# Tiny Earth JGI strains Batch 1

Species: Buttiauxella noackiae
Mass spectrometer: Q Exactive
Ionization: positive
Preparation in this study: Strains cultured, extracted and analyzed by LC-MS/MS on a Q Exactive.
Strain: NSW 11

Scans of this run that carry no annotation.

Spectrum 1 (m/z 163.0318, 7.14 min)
56.0514 219, 61.0126 25, 70.0673 412, 72.0829 93, 84.0467 23, 84.0831 44, 86.0988 236, 98.9778 1000, 99.9812 25, 101.0108 47, 102.9707 28, 104.0554 326, 116.0733 76, 116.9886 104, 120.0835 47, 129.1051 35, 130.0679 26, 132.9611 95, 136.0786 23, 149.0265 71, 155.1211 30, 158.9998 92

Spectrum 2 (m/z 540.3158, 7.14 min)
70.0673 1000, 71.0706 43, 72.0830 103, 84.0831 181, 86.0988 136, 110.0740 85, 116.0734 40, 120.0836 91, 129.1051 164, 136.0787 90, 147.1160 67, 183.1532 74, 211.1486 63, 217.1229 78, 217.1381 73, 226.1598 51, 229.1595 110, 233.1333 44, 244.1344 103, 244.1706 229, 245.1183 139, 312.1980 41

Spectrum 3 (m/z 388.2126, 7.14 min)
70.0673 1000, 71.0706 46, 72.0829 198, 84.0467 72, 84.0831 197, 86.0987 257, 101.0735 43, 104.0554 54, 110.0739 130, 116.0733 108, 120.0835 90, 129.1051 170, 136.0786 70, 147.0795 56, 183.1532 63, 211.1485 53, 217.1228 55, 217.1381 55, 229.1593 197, 244.1342 119, 244.1704 107, 245.1182 139

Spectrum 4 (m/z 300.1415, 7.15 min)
56.0514 286, 61.0126 101, 70.0672 1000, 72.0829 200, 84.0467 68, 84.0830 226, 86.0987 266, 104.0553 423, 110.0738 77, 116.0732 141, 120.0834 123, 129.1050 186, 136.0785 93, 147.0794 51, 147.1158 80, 217.1379 83, 226.1595 49, 229.1591 194, 244.1341 107, 244.1702 194, 245.1180 108, 245.1334 48

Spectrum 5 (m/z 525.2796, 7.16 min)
70.0673 1000, 71.0706 44, 72.0829 127, 84.0467 52, 84.0831 170, 86.0987 146, 110.0739 112, 116.0733 43, 120.0835 86, 129.1051 156, 136.0786 93, 147.1159 57, 183.1531 69, 211.1485 53, 217.1228 65, 217.1381 59, 226.1597 39, 229.1594 102, 233.1332 42, 244.1342 92, 244.1704 173, 245.1183 146

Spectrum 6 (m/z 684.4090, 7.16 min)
70.0674 1000, 71.0708 42, 72.0831 70, 84.0833 111, 86.0989 120, 101.0737 44, 104.0556 49, 110.0741 79, 120.0838 72, 129.1054 110, 136.0789 66, 147.0798 50, 183.1535 147, 203.1073 61, 211.1490 111, 217.1231 121, 217.1385 55, 226.1237 46, 244.1346 139, 244.1709 95, 312.1986 87, 428.2231 75

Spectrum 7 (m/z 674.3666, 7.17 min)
70.0674 1000, 72.0831 78, 84.0833 114, 86.0989 128, 104.0556 49, 110.0741 83, 120.0837 78, 129.1053 125, 136.0788 74, 147.0798 54, 183.1534 171, 203.1073 78, 211.1489 132, 217.1232 147, 217.1385 71, 226.1236 54, 244.1346 170, 244.1709 111, 245.1185 53, 312.1985 113, 428.2231 74, 528.3147 53

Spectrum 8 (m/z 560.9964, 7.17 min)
70.0673 1000, 71.0707 48, 72.0830 92, 84.0832 171, 86.0988 139, 110.0740 78, 116.0734 44, 120.0836 87, 129.1052 141, 136.0788 98, 147.1160 41, 183.1533 77, 203.1071 38, 211.1487 63, 217.1231 73, 217.1383 48, 229.1596 101, 233.1335 50, 244.1344 102, 244.1707 123, 245.1185 150, 312.1982 39

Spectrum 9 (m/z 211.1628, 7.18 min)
56.0516 145, 70.0675 1000, 72.0831 141, 84.0833 96, 86.0990 473, 98.0628 61, 98.9781 201, 104.0557 498, 114.0943 66, 116.0736 130, 116.9889 54, 118.0893 52, 120.0839 88, 129.1054 97, 132.9615 69, 136.0790 110, 138.1310 76, 155.1579 53, 181.1015 61, 183.0961 122, 183.1536 217, 197.1331 52

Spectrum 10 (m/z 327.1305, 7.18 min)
56.0515 198, 61.0127 76, 70.0673 1000, 71.0706 43, 72.0829 191, 84.0467 67, 84.0831 207, 86.0988 253, 98.9779 41, 104.0554 243, 110.0739 79, 116.0733 108, 120.0835 90, 129.1051 156, 136.0786 67, 147.0795 40, 147.1159 51, 217.1381 50, 229.1593 121, 244.1341 84, 244.1703 91, 245.1182 96

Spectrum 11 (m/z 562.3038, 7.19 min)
70.0673 1000, 72.0830 89, 84.0831 174, 86.0988 133, 110.0740 72, 116.0734 44, 120.0836 88, 129.1052 151, 136.0787 104, 147.1160 49, 183.1533 87, 203.1071 40, 211.1487 66, 217.1229 76, 217.1381 55, 229.1595 100, 233.1333 55, 244.1343 102, 244.1706 148, 245.1185 151, 261.1288 41, 312.1981 42

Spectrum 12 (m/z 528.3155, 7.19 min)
70.0674 1000, 72.0830 141, 84.0468 53, 84.0832 158, 86.0989 159, 110.0741 114, 116.0735 47, 120.0837 80, 129.1053 148, 136.0788 84, 183.1534 79, 203.1071 54, 211.1489 69, 217.1232 82, 217.1385 53, 229.1597 165, 233.1336 52, 244.1346 141, 244.1708 190, 245.1187 243, 261.1291 55, 312.1984 49

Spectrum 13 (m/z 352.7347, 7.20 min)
56.0515 155, 61.0128 69, 70.0674 1000, 72.0830 191, 84.0468 61, 84.0832 209, 86.0989 247, 104.0555 200, 110.0740 90, 116.0735 114, 120.0837 91, 129.1053 172, 136.0788 56, 147.0797 50, 147.1161 50, 183.1534 56, 211.1487 55, 217.1385 67, 229.1596 188, 244.1345 146, 244.1707 132, 245.1186 129

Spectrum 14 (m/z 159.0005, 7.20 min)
56.0514 96, 69.0720 31, 70.0673 508, 72.0829 122, 84.0467 30, 84.0831 41, 86.0988 370, 98.9778 1000, 101.0109 39, 104.0554 264, 116.0733 84, 116.9886 252, 118.0890 35, 119.0217 30, 120.0835 56, 129.1051 33, 130.0680 51, 132.9612 99, 136.0786 67, 149.0265 143, 155.1211 47, 158.9998 78

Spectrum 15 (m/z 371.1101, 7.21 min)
70.0674 1000, 71.0707 46, 72.0830 200, 84.0468 61, 84.0832 190, 86.0989 265, 104.0555 60, 110.0741 105, 116.0735 111, 120.0837 91, 129.1053 155, 136.0788 66, 147.0797 58, 183.1534 70, 211.1488 60, 217.1231 52, 217.1384 53, 229.1597 192, 244.1345 166, 244.1707 71, 245.1185 176, 261.1290 46

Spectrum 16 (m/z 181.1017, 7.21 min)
56.0514 146, 70.0672 1000, 72.0828 197, 84.0830 79, 86.0987 610, 98.0624 62, 98.9777 998, 104.0553 411, 116.0732 147, 116.9885 323, 118.0888 64, 120.0834 106, 129.1050 72, 130.0678 60, 132.9610 135, 136.0784 105, 149.0264 236, 155.1210 80, 158.9996 62, 163.0214 65, 169.0795 93, 181.1008 151

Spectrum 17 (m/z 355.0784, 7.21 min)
56.0515 129, 61.0127 55, 70.0673 1000, 72.0830 192, 84.0468 66, 84.0832 211, 86.0988 254, 104.0555 163, 110.0740 99, 116.0734 118, 120.0836 96, 129.1052 172, 136.0787 55, 147.0796 55, 183.1533 56, 211.1487 56, 217.1230 44, 217.1383 59, 229.1595 180, 244.1344 157, 244.1706 105, 245.1184 129

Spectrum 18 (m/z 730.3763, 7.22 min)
70.0675 1000, 72.0832 78, 84.0833 73, 86.0990 125, 110.0742 55, 120.0839 61, 129.1054 82, 136.0790 76, 169.1376 56, 183.1537 188, 197.1333 52, 203.1074 79, 211.1491 137, 217.1234 157, 217.1388 57, 226.1239 64, 244.1348 128, 244.1711 69, 245.1189 51, 312.1989 126, 428.2238 90, 528.3160 61

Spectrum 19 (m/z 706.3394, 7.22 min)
70.0675 1000, 72.0832 63, 84.0833 102, 86.0990 115, 110.0742 70, 120.0839 68, 129.1055 96, 136.0790 63, 147.0799 48, 169.1376 44, 183.1537 153, 203.1075 82, 211.1492 106, 217.1234 123, 217.1388 64, 226.1239 48, 244.1349 134, 244.1711 96, 245.1190 54, 312.1989 100, 428.2238 73, 528.3152 52

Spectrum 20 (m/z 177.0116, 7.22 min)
56.0514 109, 70.0672 1000, 72.0829 193, 84.0830 74, 86.0987 602, 98.0625 63, 98.9778 911, 104.0553 317, 116.0732 153, 116.9885 293, 118.0889 68, 120.0834 105, 129.1050 64, 130.0679 57, 132.9611 142, 136.0785 80, 138.1306 52, 149.0264 205, 155.1210 84, 158.9997 50, 163.0215 63, 169.0795 91

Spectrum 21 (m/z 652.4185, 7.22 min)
70.0675 1000, 72.0831 86, 84.0833 129, 86.0990 160, 101.0737 51, 110.0742 95, 120.0839 74, 129.1055 134, 136.0789 82, 147.0799 53, 183.1536 156, 203.1074 92, 211.1491 130, 217.1234 124, 217.1387 66, 226.1238 60, 229.1600 54, 244.1348 166, 244.1711 99, 245.1188 54, 312.1988 93, 428.2235 90

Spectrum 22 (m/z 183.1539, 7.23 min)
56.0514 105, 70.0672 1000, 72.0829 192, 84.0830 73, 86.0987 590, 98.0625 66, 98.9778 825, 104.0553 300, 116.0732 145, 116.9886 252, 118.0889 58, 120.0834 104, 129.1050 63, 132.9611 124, 136.0785 74, 138.1306 55, 149.0264 115, 155.1210 80, 163.0215 60, 169.0796 85, 181.1009 150, 183.1530 241

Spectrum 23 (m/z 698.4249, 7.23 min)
70.0675 1000, 72.0831 69, 84.0833 111, 86.0990 127, 110.0742 73, 120.0838 71, 129.1054 111, 136.0789 66, 147.0799 61, 183.1535 161, 197.1331 52, 203.1073 109, 211.1490 138, 217.1233 150, 217.1386 66, 226.1237 62, 244.1347 191, 244.1710 107, 245.1188 61, 312.1987 127, 428.2235 101, 528.3154 59

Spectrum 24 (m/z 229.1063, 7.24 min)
56.0514 55, 70.0673 820, 71.0706 37, 72.0829 105, 84.0831 56, 86.0987 338, 98.0625 64, 98.9778 49, 104.0554 134, 114.0940 62, 116.0733 74, 118.0889 29, 120.0835 57, 129.1051 49, 136.0786 49, 138.1306 70, 155.1574 43, 181.1009 45, 183.1531 157, 197.1326 56, 211.1484 1000, 212.1520 109

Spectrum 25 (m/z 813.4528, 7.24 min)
70.0675 1000, 72.0832 90, 84.0834 127, 86.0990 131, 110.0743 52, 120.0840 46, 129.1055 117, 136.0790 108, 147.1164 49, 183.1537 82, 197.1333 70, 203.1075 140, 211.1492 50, 217.1237 42, 217.1391 73, 226.1239 46, 226.1604 43, 244.1350 97, 244.1713 129, 340.1588 45, 411.1969 66, 730.3752 43

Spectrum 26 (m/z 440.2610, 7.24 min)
70.0674 1000, 71.0707 42, 72.0830 173, 84.0468 61, 84.0832 190, 86.0989 227, 101.0736 42, 110.0741 122, 116.0735 90, 120.0837 81, 129.1053 150, 136.0788 76, 147.0797 66, 183.1534 83, 211.1488 71, 217.1231 77, 229.1597 162, 233.1335 58, 244.1345 200, 244.1707 78, 245.1185 154, 261.1290 58

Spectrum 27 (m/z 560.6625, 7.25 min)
70.0674 1000, 71.0708 45, 72.0831 92, 84.0833 153, 86.0989 149, 110.0741 75, 116.0735 52, 120.0838 74, 129.1054 125, 136.0789 104, 147.0798 55, 183.1535 94, 203.1073 46, 211.1490 75, 217.1234 83, 229.1599 121, 233.1337 72, 244.1347 177, 244.1710 104, 245.1188 168, 261.1292 61, 312.1986 47

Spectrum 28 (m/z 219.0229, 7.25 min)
56.0514 39, 70.0672 656, 71.0706 29, 72.0829 90, 84.0830 41, 86.0987 318, 98.0625 51, 98.9778 58, 104.0553 99, 114.0939 47, 116.0732 68, 120.0835 50, 129.1050 36, 136.0785 54, 138.1306 59, 155.1574 39, 181.1009 55, 183.0956 76, 183.1530 147, 197.1325 44, 211.1483 1000, 212.1519 118

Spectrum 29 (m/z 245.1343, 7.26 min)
56.0515 43, 70.0673 1000, 71.0707 50, 72.0830 116, 84.0832 70, 86.0988 378, 98.0626 77, 104.0555 107, 114.0941 78, 116.0734 83, 120.0836 69, 129.1052 59, 136.0787 78, 138.1308 95, 154.0770 34, 155.1576 56, 181.1011 53, 183.1533 172, 211.1486 848, 212.1523 113, 229.1595 94, 245.1341 38

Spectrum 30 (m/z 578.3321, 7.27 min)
70.0674 1000, 71.0708 43, 72.0831 84, 84.0833 142, 86.0990 143, 110.0742 65, 116.0736 54, 120.0838 76, 129.1054 108, 136.0789 112, 147.0799 63, 183.1536 107, 203.1074 46, 211.1490 80, 217.1234 67, 229.1599 72, 233.1338 96, 244.1347 159, 244.1709 44, 245.1189 122, 261.1293 53, 312.1986 45
